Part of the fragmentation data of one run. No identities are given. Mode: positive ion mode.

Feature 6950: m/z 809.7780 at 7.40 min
strong (>30%): 97.0299 303.1294 303.1392 404.9848 405.0074 405.0385 405.9922 406.0375 484.9710 484.9926 485.9742 543.2977 559.2596 724.3399

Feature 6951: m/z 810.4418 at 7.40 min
strong (>30%): 810.4442
medium (5-30%): 97.0244 187.0682 274.9634 303.1196 303.1342 406.0205 428.0461 485.9463 548.2878 771.0701 771.1014 804.7576

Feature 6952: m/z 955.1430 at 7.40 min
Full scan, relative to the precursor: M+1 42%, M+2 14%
strong (>30%): 348.0695
medium (5-30%): 551.1608 630.8984 752.0340 752.0803 810.1242 810.8123
weak (<5%): 528.9331 551.1772 630.8525 810.1482 810.4242 946.5109 951.9703

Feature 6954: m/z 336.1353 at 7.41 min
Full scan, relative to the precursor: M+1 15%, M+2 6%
strong (>30%): 84.0419 98.9887 126.0535 126.0630 138.0549 204.1007
medium (5-30%): 70.0636 87.0572 126.0724 133.0617 138.0681 144.0628 168.0652

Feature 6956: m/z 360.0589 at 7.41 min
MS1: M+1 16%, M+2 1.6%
strong (>30%): 136.0626
medium (5-30%): 86.0949 97.0299 119.0385 166.0565 166.0655 184.0724 264.0387
weak (<5%): 70.0612 99.0628 109.0261 119.0232 129.1040 308.1434

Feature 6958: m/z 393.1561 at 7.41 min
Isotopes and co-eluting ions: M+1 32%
strong (>30%): 70.0659 84.0471 126.0503 126.0598 173.0569
medium (5-30%): 181.1141 190.0843 204.0766

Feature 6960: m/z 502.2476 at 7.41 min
strong (>30%): 70.0659 127.0795 129.1040 184.0782 220.0683 235.1093 240.1281 245.1362 258.1307 287.1137 287.1304 369.1671 405.1942 502.2414

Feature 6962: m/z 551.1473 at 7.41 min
strong (>30%): 136.0594 348.0670
medium (5-30%): 120.0833 204.0786 213.0870 230.1093 300.1008 300.1154 339.1224 339.1457 551.1443

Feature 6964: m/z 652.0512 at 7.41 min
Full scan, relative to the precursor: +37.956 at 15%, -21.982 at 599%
strong (>30%): 448.9785
medium (5-30%): 152.0557 328.0329 369.0025 449.0291 652.0492
weak (<5%): 86.0988 196.9552 229.1213 328.0023 336.9418 346.0355 350.9857 369.0214

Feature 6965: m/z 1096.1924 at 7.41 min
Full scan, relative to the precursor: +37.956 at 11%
strong (>30%): 489.1174 893.1329
medium (5-30%): 489.0707 692.1989 893.0532 1042.8721 1096.1859

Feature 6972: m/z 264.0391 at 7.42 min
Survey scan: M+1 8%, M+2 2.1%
strong (>30%): 60.0787 70.0636 84.0381 86.0962 86.1001 88.0381 98.9803 110.0615 124.9908 127.0367 133.0277 184.0610 184.0744 184.0839

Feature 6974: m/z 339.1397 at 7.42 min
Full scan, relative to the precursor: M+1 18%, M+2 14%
strong (>30%): 126.0566 136.0643 138.0532
medium (5-30%): 41.0373 70.0612 96.0441 127.0478 129.1072 144.0543 144.0645 183.0691

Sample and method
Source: Homo sapiens
Instrument: ABI Sciex 6600 TripleTOF
Study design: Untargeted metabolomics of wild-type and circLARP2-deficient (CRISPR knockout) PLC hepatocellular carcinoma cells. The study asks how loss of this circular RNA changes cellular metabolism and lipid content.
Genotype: wild type
Strain: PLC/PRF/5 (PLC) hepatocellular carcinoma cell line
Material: Cultured cells
Run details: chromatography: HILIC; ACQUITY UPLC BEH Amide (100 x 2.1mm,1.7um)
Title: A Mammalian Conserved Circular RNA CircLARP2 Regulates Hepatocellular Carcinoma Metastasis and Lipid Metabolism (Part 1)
